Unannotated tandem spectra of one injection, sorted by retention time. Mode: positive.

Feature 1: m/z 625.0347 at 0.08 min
strong (>30%): 622.0287
medium (5-30%): 623.0319 540.0054
weak (<5%): 558.0162 477.9897 475.9935 455.9865 393.9711

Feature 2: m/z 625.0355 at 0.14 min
strong (>30%): 622.0289
medium (5-30%): 623.0320 540.0060
weak (<5%): 558.0162 477.9900 475.9940 455.9865 393.9707

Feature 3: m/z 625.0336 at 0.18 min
strong (>30%): 622.0287
medium (5-30%): 623.0317 540.0061
weak (<5%): 558.0172 477.9891 475.9939 393.9695

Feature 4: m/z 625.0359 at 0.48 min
strong (>30%): 622.0289
medium (5-30%): 623.0320 540.0055
weak (<5%): 558.0161 477.9887 475.9940 455.9860 393.9699

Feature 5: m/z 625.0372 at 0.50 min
strong (>30%): 622.0289
medium (5-30%): 623.0313 540.0060
weak (<5%): 558.0164 477.9890 475.9935 455.9865 393.9698

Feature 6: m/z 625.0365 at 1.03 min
strong (>30%): 622.0289
medium (5-30%): 623.0320 540.0056
weak (<5%): 558.0167 477.9889 475.9936 455.9867 393.9711

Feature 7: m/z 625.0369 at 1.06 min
strong (>30%): 622.0290
medium (5-30%): 623.0320 540.0064
weak (<5%): 558.0162 477.9894 475.9933 455.9868 393.9707

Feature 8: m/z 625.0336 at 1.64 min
strong (>30%): 622.0286
medium (5-30%): 623.0316 540.0062
weak (<5%): 558.0167 477.9897 475.9933 393.9705

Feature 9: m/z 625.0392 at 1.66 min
strong (>30%): 622.0291
medium (5-30%): 623.0316 540.0060
weak (<5%): 558.0166 477.9888 475.9933 455.9876 393.9699

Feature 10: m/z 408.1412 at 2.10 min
strong (>30%): 320.1043 241.0767 232.0718 217.0680 166.0451
medium (5-30%): 287.0652 273.0469 269.0568 235.0797 223.0642 210.0752 204.0612 196.0490 195.0880 195.0581 194.0780 175.0505 153.0406 149.0803 144.0365 138.0630

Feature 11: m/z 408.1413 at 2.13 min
strong (>30%): 241.0761 232.0715 217.0687
medium (5-30%): 320.1064 287.0658 273.0480 269.0569 223.0676 214.0618 210.0763 204.0626 201.0718 196.0513 195.0855 194.0783 175.0501 166.0427 153.0395 149.0847 144.0386 138.0652 122.0398

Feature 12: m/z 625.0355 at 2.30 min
strong (>30%): 622.0286
medium (5-30%): 623.0312 540.0057
weak (<5%): 558.0164 477.9886 475.9930 455.9861 393.9706

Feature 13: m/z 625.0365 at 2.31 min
strong (>30%): 622.0289
medium (5-30%): 623.0318 540.0059
weak (<5%): 558.0158 477.9893 475.9942 455.9865 393.9701

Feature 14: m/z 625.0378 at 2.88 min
strong (>30%): 622.0292
medium (5-30%): 623.0322 540.0056
weak (<5%): 558.0159 477.9893 475.9921 455.9877 393.9706

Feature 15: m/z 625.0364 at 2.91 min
strong (>30%): 622.0289
medium (5-30%): 623.0316 540.0061
weak (<5%): 558.0168 477.9896 475.9927 455.9867 393.9706

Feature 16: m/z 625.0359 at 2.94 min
strong (>30%): 622.0287
medium (5-30%): 623.0322 540.0057 477.9890
weak (<5%): 558.0171 475.9934 455.9885 413.9781 393.9706

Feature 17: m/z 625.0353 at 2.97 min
strong (>30%): 622.0291
medium (5-30%): 623.0322 540.0065
weak (<5%): 558.0172 477.9885 475.9940 455.9875 393.9707

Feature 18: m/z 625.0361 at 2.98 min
strong (>30%): 622.0293
medium (5-30%): 623.0319 540.0063 477.9895
weak (<5%): 558.0164 475.9926 455.9870 393.9699

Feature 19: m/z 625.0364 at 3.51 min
strong (>30%): 622.0286
medium (5-30%): 623.0319 540.0056
weak (<5%): 558.0168 477.9895 475.9919 455.9870 393.9707

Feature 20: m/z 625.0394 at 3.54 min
strong (>30%): 622.0286
medium (5-30%): 623.0317 540.0053
weak (<5%): 558.0159 477.9877 475.9928 393.9691

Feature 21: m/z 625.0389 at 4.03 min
strong (>30%): 622.0288
medium (5-30%): 623.0317 540.0062
weak (<5%): 558.0163 477.9898 475.9936 455.9877 393.9705

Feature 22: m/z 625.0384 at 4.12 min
strong (>30%): 622.0287
medium (5-30%): 623.0322 540.0054
weak (<5%): 558.0161 477.9899 475.9939 393.9694

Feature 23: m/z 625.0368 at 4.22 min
strong (>30%): 622.0286
medium (5-30%): 623.0310 540.0056
weak (<5%): 558.0161 477.9895 475.9918 455.9870 393.9701

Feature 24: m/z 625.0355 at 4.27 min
strong (>30%): 622.0289
medium (5-30%): 623.0321 540.0056
weak (<5%): 558.0161 477.9897 475.9939 455.9856 393.9695

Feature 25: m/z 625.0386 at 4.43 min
strong (>30%): 622.0289
medium (5-30%): 623.0323 540.0049
weak (<5%): 558.0167 477.9885 475.9926 455.9866 393.9691

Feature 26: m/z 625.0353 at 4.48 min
strong (>30%): 622.0292
medium (5-30%): 623.0316 540.0060
weak (<5%): 558.0151 477.9895 475.9941 455.9874

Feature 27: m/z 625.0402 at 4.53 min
strong (>30%): 622.0292
medium (5-30%): 623.0320 540.0063
weak (<5%): 558.0169 477.9890 475.9929 455.9872 393.9699

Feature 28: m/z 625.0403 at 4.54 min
strong (>30%): 622.0290
medium (5-30%): 623.0316 540.0059
weak (<5%): 558.0145 477.9895 475.9938 393.9704

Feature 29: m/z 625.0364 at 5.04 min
strong (>30%): 622.0291
medium (5-30%): 623.0322 540.0053
weak (<5%): 558.0160 477.9891 475.9921 455.9857 393.9710

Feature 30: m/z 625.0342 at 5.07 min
strong (>30%): 622.0287
medium (5-30%): 623.0323 540.0060
weak (<5%): 558.0164 477.9892 475.9938 455.9866 393.9705

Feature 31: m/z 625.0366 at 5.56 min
strong (>30%): 622.0290
medium (5-30%): 623.0322 540.0059
weak (<5%): 558.0168 477.9892 475.9946 455.9877 393.9698

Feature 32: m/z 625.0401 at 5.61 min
strong (>30%): 622.0286
medium (5-30%): 623.0319 540.0057
weak (<5%): 558.0157 477.9889 475.9919 455.9861 393.9702

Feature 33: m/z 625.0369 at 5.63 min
strong (>30%): 622.0290
medium (5-30%): 623.0314 540.0059
weak (<5%): 558.0170 477.9887 475.9925 455.9868 393.9703

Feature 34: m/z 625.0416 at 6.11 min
strong (>30%): 622.0285
medium (5-30%): 623.0322 540.0062
weak (<5%): 558.0170 477.9887 475.9943 455.9880 393.9699

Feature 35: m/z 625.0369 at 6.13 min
strong (>30%): 622.0289
medium (5-30%): 623.0317 540.0064
weak (<5%): 558.0164 477.9881 475.9935 455.9868 393.9691

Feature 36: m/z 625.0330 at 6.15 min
strong (>30%): 622.0290
medium (5-30%): 623.0317 540.0058 477.9884
weak (<5%): 558.0166 475.9928 455.9879 393.9698

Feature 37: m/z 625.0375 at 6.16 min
strong (>30%): 622.0292
medium (5-30%): 623.0319 540.0059
weak (<5%): 558.0162 477.9894 475.9938 455.9877 393.9712

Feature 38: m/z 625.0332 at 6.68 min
strong (>30%): 622.0289
medium (5-30%): 623.0325 540.0061
weak (<5%): 558.0157 477.9894 475.9920 455.9868 393.9707

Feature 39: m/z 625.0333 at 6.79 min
strong (>30%): 622.0292
medium (5-30%): 623.0317 540.0055
weak (<5%): 558.0158 477.9890 475.9938 455.9868 393.9711

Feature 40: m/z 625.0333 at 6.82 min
strong (>30%): 622.0284
medium (5-30%): 623.0317 540.0056
weak (<5%): 558.0162 477.9890 475.9924 393.9691

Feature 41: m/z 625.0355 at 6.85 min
strong (>30%): 622.0289
medium (5-30%): 623.0323 540.0056 477.9887
weak (<5%): 558.0168 475.9935 455.9870 393.9709

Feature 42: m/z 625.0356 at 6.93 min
strong (>30%): 622.0288
medium (5-30%): 623.0319 540.0052
weak (<5%): 558.0175 477.9897 475.9924 393.9710

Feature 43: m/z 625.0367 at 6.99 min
strong (>30%): 622.0291
medium (5-30%): 623.0322 540.0057
weak (<5%): 558.0156 477.9899 475.9937 393.9698

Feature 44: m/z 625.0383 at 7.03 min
strong (>30%): 622.0291
medium (5-30%): 623.0316 540.0062
weak (<5%): 558.0169 477.9891 475.9934 455.9860 393.9702

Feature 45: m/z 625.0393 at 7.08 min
strong (>30%): 622.0289
medium (5-30%): 623.0322 540.0063
weak (<5%): 558.0164 477.9900 475.9926 455.9867 393.9690

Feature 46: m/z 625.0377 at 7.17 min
strong (>30%): 622.0292
medium (5-30%): 623.0323 540.0060
weak (<5%): 558.0167 477.9892 475.9937 455.9862 413.9754 393.9703

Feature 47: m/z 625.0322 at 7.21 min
strong (>30%): 622.0291
medium (5-30%): 623.0317 540.0061
weak (<5%): 558.0170 477.9894 475.9940 393.9700

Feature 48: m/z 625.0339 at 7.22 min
strong (>30%): 622.0289
medium (5-30%): 623.0320 540.0049
weak (<5%): 558.0158 477.9892 475.9925 455.9868 393.9694

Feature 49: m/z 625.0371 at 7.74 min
strong (>30%): 622.0291
medium (5-30%): 623.0319 540.0062
weak (<5%): 558.0156 477.9894 475.9929 455.9856 393.9705

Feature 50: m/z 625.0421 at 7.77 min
strong (>30%): 622.0292
medium (5-30%): 623.0321 540.0061
weak (<5%): 558.0170 477.9888 475.9948 455.9884 393.9700

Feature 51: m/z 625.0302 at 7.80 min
strong (>30%): 622.0291
medium (5-30%): 623.0327 540.0056
weak (<5%): 558.0156 477.9890 475.9937 455.9880

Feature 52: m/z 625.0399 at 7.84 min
strong (>30%): 622.0291
medium (5-30%): 623.0320 540.0052
weak (<5%): 558.0169 477.9893 475.9920 393.9689

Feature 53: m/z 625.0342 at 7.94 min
strong (>30%): 622.0294
medium (5-30%): 623.0321 558.0170 540.0057
weak (<5%): 477.9897 475.9934 455.9865 413.9771 393.9700

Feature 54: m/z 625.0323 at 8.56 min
strong (>30%): 622.0291
medium (5-30%): 623.0318 540.0057
weak (<5%): 558.0170 477.9888 475.9924 455.9882 415.9708 393.9702

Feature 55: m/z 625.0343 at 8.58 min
strong (>30%): 622.0290
medium (5-30%): 623.0322 540.0059
weak (<5%): 558.0169 477.9878 475.9920 455.9869 393.9707

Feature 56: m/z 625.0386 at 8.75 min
strong (>30%): 622.0287
medium (5-30%): 623.0314 540.0059
weak (<5%): 558.0153 477.9899 475.9934 455.9872 393.9709

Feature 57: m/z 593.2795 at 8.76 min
strong (>30%): 593.2753
medium (5-30%): 533.2565
weak (<5%): 534.2762

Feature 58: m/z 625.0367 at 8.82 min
strong (>30%): 622.0292
medium (5-30%): 623.0323 540.0061
weak (<5%): 558.0172 477.9887 475.9937 455.9871 393.9696

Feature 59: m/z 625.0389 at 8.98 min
strong (>30%): 622.0288
medium (5-30%): 623.0319 540.0056
weak (<5%): 558.0167 477.9883 475.9934 455.9862 393.9696

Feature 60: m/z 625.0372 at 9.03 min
strong (>30%): 622.0291
medium (5-30%): 623.0320 540.0062
weak (<5%): 558.0165 477.9895 475.9944 455.9875 393.9712

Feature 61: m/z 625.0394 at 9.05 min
strong (>30%): 622.0284
medium (5-30%): 623.0319 540.0064
weak (<5%): 558.0172 477.9886 475.9934 455.9864 393.9697

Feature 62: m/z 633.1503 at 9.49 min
strong (>30%): 633.1507
medium (5-30%): 357.0668 223.0622
weak (<5%): 361.0259 358.0626 356.0735 355.0732 301.0610 300.0601 299.0635 287.0068 283.0474 225.0604 225.0411

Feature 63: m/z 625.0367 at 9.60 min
strong (>30%): 622.0290
medium (5-30%): 623.0323 540.0054
weak (<5%): 558.0153 477.9880 475.9928 455.9880 393.9705

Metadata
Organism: Camellia sinensis
Acquired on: maXis
This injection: material: brewed tea beverage; time: 1 minute brewing; method: C18 RP-UHPLC, maXis Impact HD, ESI positive; brand: Numi; strain: Pu'er tea; extract: ethanol-water (9:1)
Dataset: Sytem wide MS class 2018 Food group 5 tea
Tags: tea, food, GFOP
Accession: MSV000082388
